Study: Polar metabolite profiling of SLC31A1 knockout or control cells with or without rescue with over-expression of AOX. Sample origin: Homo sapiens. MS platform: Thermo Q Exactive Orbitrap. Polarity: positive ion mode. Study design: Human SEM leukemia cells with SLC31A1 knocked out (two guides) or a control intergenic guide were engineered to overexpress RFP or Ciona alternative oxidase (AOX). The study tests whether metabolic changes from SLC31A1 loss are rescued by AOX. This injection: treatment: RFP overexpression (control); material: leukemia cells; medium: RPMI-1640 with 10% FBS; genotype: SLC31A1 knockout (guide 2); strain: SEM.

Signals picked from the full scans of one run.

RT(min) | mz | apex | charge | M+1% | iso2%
18.50 | 244.883 | 2.0e5 | - | - | -
18.50 | 428.820 | 1.7e5 | - | - | -
18.50 | 344.839 | 1.5e5 | - | - | -
18.50 | 390.800 | 1.3e5 | - | - | -
18.50 | 218.866 | 1.2e5 | - | - | -
18.50 | 460.743 | 7.6e4 | - | - | -
18.50 | 496.766 | 7.1e4 | - | - | -
18.50 | 550.760 | 6.3e4 | - | - | -
18.50 | 572.740 | 6.2e4 | - | - | -
18.50 | 778.655 | 3.7e4 | - | - | -
18.50 | 238.891 | 3.7e4 | - | - | -
18.50 | 606.750 | 3.6e4 | - | - | -
18.50 | 490.822 | 3.6e4 | - | - | -
18.50 | 212.912 | 3.6e4 | - | - | -
18.50 | 90.055 | 3.6e4 | - | - | -
18.50 | 552.733 | 3.3e4 | - | - | -
18.50 | 679.731 | 2.9e4 | - | - | -
18.50 | 862.635 | 2.7e4 | - | - | -
18.52 | 338.805 | 2.7e5 | - | - | -
18.52 | 96.928 | 2.5e5 | - | - | -
18.52 | 444.769 | 1.9e5 | - | - | -
18.52 | 260.857 | 1.6e5 | - | - | -
18.52 | 574.803 | 1.6e5 | - | - | -
18.52 | 488.759 | 9.4e4 | - | - | -
18.52 | 740.703 | 9.3e4 | - | - | -
18.52 | 300.811 | 9.2e4 | - | - | -
18.52 | 718.720 | 8.5e4 | - | - | -
18.52 | 466.777 | 8.1e4 | - | - | -
18.52 | 556.765 | 8.1e4 | - | - | -
18.52 | 156.945 | 7.7e4 | - | - | -
18.52 | 406.774 | 7.6e4 | - | - | -
18.52 | 340.803 | 7.2e4 | - | - | -
18.52 | 526.715 | 7.0e4 | - | - | -
18.52 | 512.739 | 6.2e4 | - | - | -
18.52 | 678.699 | 6.0e4 | - | - | -
18.52 | 138.919 | 5.4e4 | - | - | -
18.52 | 802.701 | 5.3e4 | - | - | -
18.52 | 354.779 | 5.1e4 | - | - | -
18.52 | 384.793 | 5.0e4 | - | - | -
18.52 | 886.683 | 4.9e4 | - | - | -
18.52 | 610.693 | 4.8e4 | - | - | -
18.52 | 96.044 | 4.7e4 | - | - | -
18.52 | 628.729 | 4.6e4 | - | - | -
18.52 | 818.675 | 4.4e4 | - | - | -
18.52 | 632.675 | 4.2e4 | - | - | -
18.52 | 330.863 | 3.9e4 | - | - | -
18.52 | 694.674 | 3.9e4 | - | - | -
18.52 | 137.071 | 3.6e4 | - | - | -
18.52 | 201.897 | 3.6e4 | - | - | -
18.52 | 232.842 | 3.6e4 | - | - | -
18.52 | 138.055 | 3.5e4 | - | - | -
18.52 | 741.733 | 3.2e4 | - | - | -
18.52 | 158.081 | 3.1e4 | - | - | -
18.52 | 784.663 | 2.9e4 | - | - | -
18.52 | 490.757 | 2.9e4 | - | - | -
18.55 | 382.794 | 1.2e5 | - | - | -
18.55 | 696.736 | 8.0e4 | - | - | -
18.55 | 528.779 | 6.9e4 | - | - | -
18.55 | 444.794 | 6.2e4 | - | - | -
18.55 | 446.767 | 5.3e4 | - | - | -
18.55 | 160.892 | 4.8e4 | - | - | -
18.55 | 650.712 | 4.2e4 | - | - | -
18.55 | 276.831 | 4.1e4 | - | - | -
18.55 | 81.045 | 4.1e4 | - | - | -
18.55 | 429.238 | 4.0e4 | - | - | -
18.55 | 371.314 | 3.7e4 | - | - | -
18.55 | 672.696 | 3.3e4 | - | - | -
18.55 | 756.671 | 3.0e4 | - | - | -
18.55 | 290.268 | 2.8e4 | - | - | -
18.55 | 165.113 | 2.7e4 | - | - | -
18.58 | 420.750 | 5.1e4 | - | - | -
18.58 | 722.665 | 5.0e4 | - | - | -
18.58 | 202.918 | 4.9e4 | - | - | -
18.58 | 322.857 | 4.1e4 | - | - | -
18.58 | 544.751 | 3.2e4 | - | - | -
18.58 | 880.673 | 2.6e4 | - | - | -
18.58 | 186.149 | 2.5e4 | - | - | -
18.58 | 239.128 | 2.5e4 | - | - | -
18.60 | 228.232 | 4.3e4 | - | - | -
18.60 | 474.783 | 3.4e4 | - | - | -
18.60 | 251.000 | 2.7e4 | - | - | -
18.60 | 791.709 | 2.7e4 | - | - | -
18.60 | 206.067 | 2.5e4 | - | - | -
18.63 | 202.180 | 3.8e4 | - | - | -
18.63 | 536.785 | 2.5e4 | - | - | -
18.68 | 144.882 | 3.4e4 | - | - | -
18.70 | 208.154 | 6.7e4 | - | - | -
18.70 | 313.143 | 6.3e4 | - | - | -
18.70 | 932.711 | 2.8e4 | - | - | -
18.73 | 128.950 | 7.3e4 | - | - | -
18.73 | 817.729 | 2.5e4 | - | - | -
18.75 | 832.756 | 4.1e4 | - | - | -
18.75 | 178.035 | 3.1e4 | - | - | -
18.75 | 153.091 | 2.8e4 | - | - | -
18.78 | 199.169 | 3.1e4 | - | - | -
18.78 | 279.093 | 2.5e4 | - | - | -
18.78 | 520.784 | 2.5e4 | - | - | -
18.83 | 670.801 | 7.2e4 | - | - | -
18.83 | 714.762 | 5.0e4 | - | - | -
18.83 | 736.747 | 4.2e4 | - | - | -
18.86 | 854.733 | 4.5e4 | - | - | -
18.86 | 191.164 | 2.8e4 | - | - | -
18.86 | 976.672 | 2.5e4 | - | - | -
18.88 | 128.993 | 3.1e4 | - | - | -
18.88 | 128.915 | 2.9e4 | - | - | -
18.91 | 838.758 | 3.8e4 | - | - | -
18.91 | 86.060 | 3.7e4 | - | - | -
18.91 | 162.076 | 2.9e4 | - | - | -
18.94 | 486.838 | 1.4e5 | - | - | -
18.94 | 486.864 | 7.9e4 | - | - | -
18.94 | 630.781 | 7.5e4 | - | - | -
18.94 | 608.802 | 7.4e4 | - | - | -
18.94 | 652.765 | 6.9e4 | - | - | -
18.94 | 608.776 | 5.5e4 | - | - | -
18.94 | 592.801 | 4.4e4 | - | - | -
18.94 | 938.722 | 4.3e4 | - | - | -
18.94 | 922.747 | 4.3e4 | - | - | -
18.94 | 816.781 | 3.3e4 | - | - | -
18.94 | 149.071 | 3.2e4 | - | - | -
18.94 | 820.729 | 3.1e4 | - | - | -
18.94 | 804.754 | 3.0e4 | - | - | -
18.94 | 758.724 | 2.7e4 | - | - | -
18.94 | 156.138 | 2.7e4 | - | - | -
18.94 | 792.734 | 2.5e4 | - | - | -
18.96 | 692.779 | 7.3e4 | - | - | -
18.96 | 674.741 | 5.8e4 | - | - | -
18.96 | 314.902 | 5.4e4 | - | - | -
18.96 | 654.826 | 5.4e4 | - | - | -
18.96 | 530.830 | 4.6e4 | - | - | -
18.96 | 614.806 | 4.3e4 | - | - | -
18.96 | 798.745 | 3.9e4 | - | - | -
18.96 | 236.922 | 2.8e4 | - | - | -
18.96 | 160.016 | 2.7e4 | - | - | -
18.96 | 159.186 | 2.7e4 | - | - | -
18.96 | 463.822 | 2.5e4 | - | - | -
18.99 | 508.846 | 5.6e4 | - | - | -
18.99 | 548.866 | 5.3e4 | - | - | -
19.01 | 424.863 | 1.3e5 | - | - | -
19.01 | 199.181 | 1.0e5 | - | - | -
19.01 | 163.133 | 9.1e4 | - | - | -
19.01 | 464.881 | 7.6e4 | - | - | -
19.01 | 570.845 | 6.7e4 | - | - | -
19.01 | 732.799 | 5.7e4 | - | - | -
19.01 | 676.804 | 4.4e4 | - | - | -
19.01 | 592.827 | 4.3e4 | - | - | -
19.01 | 720.772 | 3.1e4 | - | - | -
19.01 | 167.107 | 3.0e4 | - | - | -
19.01 | 141.066 | 2.9e4 | - | - | -
19.01 | 358.892 | 2.8e4 | - | - | -
19.04 | 380.873 | 3.6e5 | - | - | -
19.04 | 446.845 | 2.7e5 | 1 | 6 | -
19.04 | 552.811 | 1.1e5 | - | - | -
19.04 | 698.788 | 4.9e4 | - | - | -
19.04 | 636.791 | 4.2e4 | - | - | -
19.04 | 286.928 | 4.0e4 | - | - | -
19.04 | 900.764 | 3.2e4 | - | - | -
19.04 | 776.759 | 3.2e4 | - | - | -
19.04 | 710.816 | 2.5e4 | - | - | -
19.04 | 133.069 | 2.5e4 | - | - | -
19.04 | 738.807 | 2.5e4 | - | - | -
19.06 | 568.782 | 1.3e5 | - | - | -
19.06 | 228.196 | 1.0e5 | 1 | 16 | -
19.06 | 754.777 | 4.5e4 | - | - | -
19.06 | 632.843 | 4.2e4 | - | - | -
19.06 | 626.835 | 2.8e4 | - | - | -
19.06 | 420.866 | 2.6e4 | - | - | -
19.06 | 312.907 | 2.4e4 | - | - | -
19.09 | 716.824 | 3.5e4 | - | - | -
19.09 | 206.943 | 3.5e4 | - | - | -
19.09 | 205.086 | 2.6e4 | - | - | -
19.14 | 484.895 | 4.6e4 | - | - | -
19.14 | 128.071 | 2.5e4 | - | - | -
19.19 | 358.879 | 2.4e4 | - | - | -
19.22 | 176.092 | 3.9e4 | - | - | -
19.22 | 398.871 | 2.6e4 | - | - | -
19.25 | 175.090 | 4.3e4 | - | - | -
19.25 | 500.869 | 2.5e4 | - | - | -
19.27 | 152.071 | 2.9e4 | - | - | -
19.27 | 250.988 | 2.5e4 | - | - | -
19.30 | 144.982 | 1.0e5 | - | - | -
19.30 | 146.980 | 3.9e4 | - | - | -
19.30 | 304.247 | 2.4e4 | - | - | -
19.40 | 374.853 | 3.2e4 | - | - | -
19.43 | 178.874 | 2.7e4 | - | - | -
19.43 | 414.846 | 2.4e4 | - | - | -
19.46 | 480.817 | 2.6e4 | - | - | -
19.46 | 240.931 | 2.4e4 | - | - | -
19.48 | 338.852 | 2.9e4 | - | - | -
19.48 | 188.129 | 2.6e4 | - | - | -
19.48 | 496.792 | 2.5e4 | - | - | -
19.51 | 234.922 | 3.0e4 | - | - | -
19.51 | 180.160 | 2.4e4 | - | - | -
19.53 | 118.086 | 3.0e5 | - | - | -
19.56 | 170.118 | 3.1e4 | - | - | -
19.59 | 155.045 | 4.2e4 | - | - | -
19.59 | 404.824 | 2.4e4 | - | - | -
19.61 | 308.881 | 4.0e4 | - | - | -
19.61 | 292.908 | 3.4e4 | - | - | -
19.66 | 242.910 | 4.1e4 | - | - | -
19.66 | 241.155 | 3.8e4 | - | - | -
